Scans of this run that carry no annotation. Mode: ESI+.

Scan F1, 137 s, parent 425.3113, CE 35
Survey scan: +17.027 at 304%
MZ = [68.916,69.940,83.064,87.006,115.124,169.155,186.951,287.068,314.167,383.968,401.210,403.124];
h = [825,989,779,921,914,826,855,829,884,989,1000,931];

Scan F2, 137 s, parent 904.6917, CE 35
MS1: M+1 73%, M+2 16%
MZ = [102.030,133.085,162.082,165.800,168.923,177.112,205.864,240.849,244.074,296.051,301.708,373.837,375.049,393.230,635.107,891.278];
h = [264,1000,401,369,433,436,377,467,630,447,473,479,518,520,506,571];

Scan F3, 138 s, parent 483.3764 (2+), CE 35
MZ = [133.085,159.318,161.332,173.457,177.112,202.996,244.300,261.923,284.177,297.635,321.322,344.085,380.550,448.655,495.188,534.389,722.114,826.775];
h = [514,161,136,1000,372,169,150,162,256,149,140,161,160,181,167,177,170,179];

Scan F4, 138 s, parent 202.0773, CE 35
MZ = [92.940,127.046,193.137,202.077];
h = [34,35,34,1000];

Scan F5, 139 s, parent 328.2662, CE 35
MZ = [75.026,89.059,93.036,98.984,117.073,122.923,133.085,148.032,182.779,250.089,308.812];
h = [734,707,986,1000,595,316,307,305,268,267,291];

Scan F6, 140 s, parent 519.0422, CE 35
MZ = [73.028,89.059,104.079,124.080,144.853,190.201,194.985,248.766,277.894,278.790,329.055,343.370];
h = [456,1000,486,496,518,441,446,486,477,450,459,459];

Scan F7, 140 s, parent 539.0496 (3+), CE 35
MZ = [173.459,177.112,177.755,179.538,187.889,196.870,246.181,251.030,300.870,323.188,324.045,509.093,526.493,535.613,576.053,589.967,736.554,777.773];
h = [1000,205,116,113,139,123,140,134,124,133,141,150,176,142,160,135,134,129];

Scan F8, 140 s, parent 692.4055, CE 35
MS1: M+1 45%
MZ = [89.060,199.225,277.235,305.283,327.953];
h = [1000,387,450,434,442];

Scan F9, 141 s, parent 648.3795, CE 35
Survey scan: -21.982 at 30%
MZ = [89.059,116.008,287.755,331.952,340.234,388.358,427.218,631.353];
h = [850,485,440,451,501,549,427,1000];

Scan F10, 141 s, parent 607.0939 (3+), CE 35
MZ = [154.393,170.785,173.458,177.112,196.049,221.138,226.350,233.360,261.032,271.440,283.174,387.986,481.192,572.747,615.917];
h = [77,91,1000,204,85,190,93,87,89,91,145,90,107,92,109];

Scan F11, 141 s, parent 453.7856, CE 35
MZ = [76.981,83.074,89.059,91.001,104.089,123.884,132.859,284.821,395.363];
h = [397,380,1000,393,339,363,382,390,625];

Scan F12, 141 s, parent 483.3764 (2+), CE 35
MZ = [113.930,119.310,123.299,133.085,146.562,154.787,169.231,173.459,175.860,177.112,202.742,209.988,221.138,273.177,283.174,304.887,564.399,614.354];
h = [101,108,100,687,101,105,120,1000,133,360,131,124,226,136,194,131,155,159];

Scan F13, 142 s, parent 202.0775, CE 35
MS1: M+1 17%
MZ = [59.901,61.914,81.940,95.941,111.892,202.077];
h = [35,35,33,42,35,1000];

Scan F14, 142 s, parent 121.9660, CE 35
MZ = [52.065,92.068];
h = [946,1000];

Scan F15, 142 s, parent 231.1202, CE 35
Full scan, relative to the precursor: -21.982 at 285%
MZ = [58.037,67.928,181.202,214.975,231.120];
h = [129,140,122,130,1000];

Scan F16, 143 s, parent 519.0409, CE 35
MZ = [79.922,89.059,103.006,133.085,235.218,302.252,332.118,343.420];
h = [278,829,268,1000,308,305,322,331];

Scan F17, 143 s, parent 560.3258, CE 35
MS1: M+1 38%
MZ = [78.872,89.060,107.863,118.159,135.006,199.107,265.060,452.688,460.332,543.302];
h = [664,965,675,619,698,1000,738,786,791,999];

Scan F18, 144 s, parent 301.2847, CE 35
MZ = [81.085,89.059,90.063,96.949,114.934,127.954,133.085,236.054,238.184,240.232,284.178,286.689,296.171];
h = [103,672,260,83,92,96,156,94,106,1000,229,84,116];

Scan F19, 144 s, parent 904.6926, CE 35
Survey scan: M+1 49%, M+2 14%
MZ = [99.952,107.858,133.085,147.929,177.111,218.828,260.761,262.232,274.001,323.892,387.054,595.516,772.769,902.924];
h = [576,462,1000,649,792,731,737,756,855,739,763,831,828,918];

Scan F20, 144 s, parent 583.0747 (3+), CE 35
MZ = [142.338,158.672,173.458,177.112,202.002,206.151,229.060,272.567,332.929,538.540,790.861,1550.841];
h = [65,66,1000,96,77,69,82,68,65,104,75,85];

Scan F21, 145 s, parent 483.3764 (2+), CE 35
MZ = [97.371,110.755,125.087,128.885,133.085,147.588,167.388,173.454,173.463,177.112,188.017,189.239,231.474,283.175,340.209,340.711,582.722,821.578];
h = [142,172,172,154,710,172,202,420,1000,365,215,190,237,354,644,256,237,229];

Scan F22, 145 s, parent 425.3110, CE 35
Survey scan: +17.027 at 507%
MZ = [85.045,89.060,90.974,117.091,157.834,181.890,245.188,397.655];
h = [852,999,1000,966,808,892,919,962];

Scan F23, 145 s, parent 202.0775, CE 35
MZ = [57.891,94.007,151.099,188.051,202.077];
h = [30,28,31,36,1000];

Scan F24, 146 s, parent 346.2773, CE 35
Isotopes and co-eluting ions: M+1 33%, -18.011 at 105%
MZ = [75.026,86.103,87.110,91.105,93.036,111.991,115.146,117.073,134.888,232.197,304.230];
h = [492,141,136,166,939,175,136,361,157,190,1000];

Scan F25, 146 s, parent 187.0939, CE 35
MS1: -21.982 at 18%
MZ = [55.054,88.021,100.956,117.045,118.967,119.975,187.094];
h = [242,1000,252,243,545,605,455];

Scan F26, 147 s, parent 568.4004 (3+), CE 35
MZ = [147.330,147.349,147.357,147.367,173.459,177.111,197.863,244.351,254.082,313.309,385.748,395.001,506.768,515.136,551.450,605.996,606.054,611.502];
h = [375,507,629,536,912,419,361,406,379,399,373,396,378,423,1000,408,366,395];

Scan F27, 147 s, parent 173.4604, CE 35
MZ = [90.949,100.896];
h = [1000,922];

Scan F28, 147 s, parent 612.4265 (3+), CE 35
MZ = [173.461,177.112,198.085,221.138,259.438,402.797,503.088,595.346,595.476,672.004,1476.547,1740.861];
h = [1000,194,79,126,117,115,114,205,411,93,147,114];

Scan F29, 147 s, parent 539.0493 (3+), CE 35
MZ = [147.342,147.352,147.360,147.369,147.378,147.957,173.456,173.464,177.112,179.212,320.162,342.588,393.607,763.157,763.242,897.181,1222.284];
h = [662,830,1000,696,434,401,956,894,976,379,573,557,577,581,585,560,840];

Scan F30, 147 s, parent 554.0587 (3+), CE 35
MZ = [144.113,173.455,173.464,174.052,177.111,182.942,223.063,280.050,302.413,311.268,355.070,371.101,376.671,394.192,410.151,760.379,983.565,1039.373];
h = [161,781,1000,158,353,181,258,205,246,196,709,619,205,202,215,217,258,219];

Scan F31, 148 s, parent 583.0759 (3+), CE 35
MZ = [145.718,173.457,173.467,177.112,183.315,185.345,195.868,207.557,341.199,436.990,473.735,693.100,785.650,1227.954];
h = [52,1000,154,101,64,77,56,59,65,67,73,69,82,86];

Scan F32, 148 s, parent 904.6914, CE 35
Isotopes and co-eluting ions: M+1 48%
MZ = [115.963,210.779,445.030,805.930];
h = [523,815,989,1000];

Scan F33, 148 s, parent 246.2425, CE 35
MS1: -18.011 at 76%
MZ = [68.994,71.926,94.133,125.016,180.060,186.036,246.242];
h = [139,158,150,134,148,133,1000];

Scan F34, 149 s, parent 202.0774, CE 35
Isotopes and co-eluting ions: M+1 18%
MZ = [58.065,99.024,102.900,107.877,122.092,137.123,146.887,164.818,202.077];
h = [34,31,31,31,38,33,35,30,1000];

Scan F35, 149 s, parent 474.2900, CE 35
MZ = [87.044,89.059,104.882,181.178,207.907,269.280,374.223,457.798];
h = [1000,888,352,375,400,475,452,404];

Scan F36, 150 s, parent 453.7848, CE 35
MZ = [83.025,89.060,237.896,308.264,309.811,336.803,359.818,372.069,381.800,384.257,395.364,413.499,426.797];
h = [426,905,441,481,554,952,572,478,581,490,1000,538,676];

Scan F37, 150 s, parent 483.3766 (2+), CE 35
MZ = [109.124,114.156,119.286,133.086,140.946,153.053,153.254,164.022,173.461,222.111,256.721,283.077,345.276,364.246,535.407,578.433,852.579,902.654];
h = [60,61,78,192,76,83,90,111,1000,94,110,107,85,89,104,104,103,105];

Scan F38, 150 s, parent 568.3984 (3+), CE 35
MZ = [147.335,147.344,147.354,147.362,147.370,147.380,173.457,177.112,275.564,283.597,303.063,369.418,492.866,529.607,539.926,551.452,580.613,1409.893];
h = [365,416,430,614,363,344,616,625,350,403,360,315,319,333,339,1000,359,376];

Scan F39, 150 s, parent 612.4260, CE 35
MZ = [84.048,88.097,89.059,133.086,177.112,180.927,184.219,188.055,313.309,396.069,445.316,595.476];
h = [110,105,1000,427,162,122,128,114,130,129,121,125];

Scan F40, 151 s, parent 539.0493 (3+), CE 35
MZ = [173.453,173.459,173.525,219.542,221.138,229.002,229.353,660.285,1009.337,1061.577,1218.675,1257.136];
h = [135,1000,79,86,141,76,98,98,89,105,92,102];

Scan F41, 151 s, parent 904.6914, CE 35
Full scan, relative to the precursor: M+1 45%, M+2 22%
MZ = [124.088,133.086,139.944,164.037,203.905,242.780,263.936,264.035,291.221,888.665];
h = [309,1000,355,426,421,423,400,419,389,601];

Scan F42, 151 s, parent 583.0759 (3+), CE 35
MZ = [149.292,153.199,159.400,173.460,173.787,181.246,181.774,232.296,251.812,253.476,551.411];
h = [170,204,172,1000,211,187,190,244,242,196,239];

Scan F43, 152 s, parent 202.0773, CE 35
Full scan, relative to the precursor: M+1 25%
MZ = [111.899,135.101,141.996,196.981,197.010,202.077];
h = [35,32,33,31,39,1000];

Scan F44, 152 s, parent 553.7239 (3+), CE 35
MZ = [142.159,148.881,173.462,177.112,225.319,275.349,277.310,282.215,285.009,309.192,355.070,371.101,427.849,491.471,536.461,894.745,921.239,984.270];
h = [193,187,1000,256,228,222,227,238,364,291,494,378,275,224,360,261,238,249];

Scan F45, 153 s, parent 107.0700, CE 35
MZ = [73.623,74.712,75.844,76.828,77.631,80.097,90.241,98.624];
h = [921,1000,934,995,892,946,938,930];

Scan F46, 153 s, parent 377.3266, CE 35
MZ = [89.060,185.802,186.985,321.191,325.326,365.077];
h = [1000,926,857,956,840,789];

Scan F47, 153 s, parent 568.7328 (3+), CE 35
MZ = [152.506,159.696,173.456,173.465,174.165,177.112,192.876,221.138,227.132,263.676,266.164,325.255,551.453,587.988,752.988,1440.063];
h = [109,111,1000,447,112,168,114,176,120,131,126,160,151,144,148,189];

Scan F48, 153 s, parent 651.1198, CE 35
MZ = [89.059,99.038,118.084,129.047,133.086,177.112,191.003,223.081,278.065,337.046];
h = [1000,225,232,217,573,336,232,251,273,236];

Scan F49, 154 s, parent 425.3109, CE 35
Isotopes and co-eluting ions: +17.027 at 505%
MZ = [67.880,89.059,117.091,137.849,196.011,220.127,243.900,302.773,309.083];
h = [741,834,969,814,777,868,841,782,1000];

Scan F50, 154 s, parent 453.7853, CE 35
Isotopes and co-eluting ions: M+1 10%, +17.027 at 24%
MZ = [68.015,85.913,89.060,143.152,275.158,304.971,318.789,326.137,347.803,353.950,395.363];
h = [783,1000,993,906,752,807,992,861,930,847,931];

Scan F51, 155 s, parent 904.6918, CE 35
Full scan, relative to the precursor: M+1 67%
MZ = [133.085,135.150,148.015,272.073,298.924,888.663];
h = [1000,568,561,644,646,975];

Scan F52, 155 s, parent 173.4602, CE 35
MZ = [51.611,54.560,56.778,60.560,76.631,84.627,120.211,128.653,147.340,147.349,147.359,147.369,147.377,169.034,173.459];
h = [325,321,298,364,354,351,406,338,331,563,1000,523,398,368,880];

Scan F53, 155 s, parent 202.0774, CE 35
MZ = [65.986,92.130,97.864,120.157,125.837,166.095,202.077];
h = [34,35,36,38,33,35,1000];

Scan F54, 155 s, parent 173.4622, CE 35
MZ = [54.292,60.510,65.055,75.650,86.620,89.391,95.565,102.259,117.161,173.461];
h = [123,131,121,128,148,119,105,114,147,1000];

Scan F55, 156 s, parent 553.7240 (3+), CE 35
MZ = [173.458,173.468,177.112,207.192,221.138,223.064,230.376,285.009,355.069,371.100,382.936,467.955,514.729,536.460,656.908,743.611,801.841,1520.609];
h = [1000,238,234,119,137,205,127,168,226,150,120,144,129,240,135,133,128,168];

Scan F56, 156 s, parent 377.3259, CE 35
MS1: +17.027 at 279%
MZ = [89.059,111.147,155.186,195.123,206.035,267.892,288.906,308.051,349.865];
h = [1000,518,501,642,415,526,509,479,499];

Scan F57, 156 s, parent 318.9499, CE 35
MZ = [63.094,77.068,165.060,170.969,233.139,242.790,262.837];
h = [117,124,124,1000,115,106,116];

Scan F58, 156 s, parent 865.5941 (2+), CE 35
MZ = [147.345,147.354,147.363,147.372,147.380,159.716,171.138,173.459,184.180,227.771,399.376,578.373,1058.914,1348.685,1496.251];
h = [648,787,976,676,591,410,393,1000,384,530,470,533,531,576,674];

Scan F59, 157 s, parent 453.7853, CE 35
MZ = [88.948,89.059,144.011,255.948,265.824,365.417,395.363,405.916];
h = [851,1000,874,779,817,737,979,763];

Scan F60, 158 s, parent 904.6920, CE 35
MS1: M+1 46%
MZ = [109.140,133.086,166.863,185.791,221.946,259.836,347.351,410.428,452.794,716.586,734.341,766.490];
h = [363,1000,429,486,507,549,569,532,556,609,692,617];

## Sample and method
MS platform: Obitrap ID-X Tribrid
Sample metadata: run type: blank; method: HILIC, positive ESI, metabolomics
Project: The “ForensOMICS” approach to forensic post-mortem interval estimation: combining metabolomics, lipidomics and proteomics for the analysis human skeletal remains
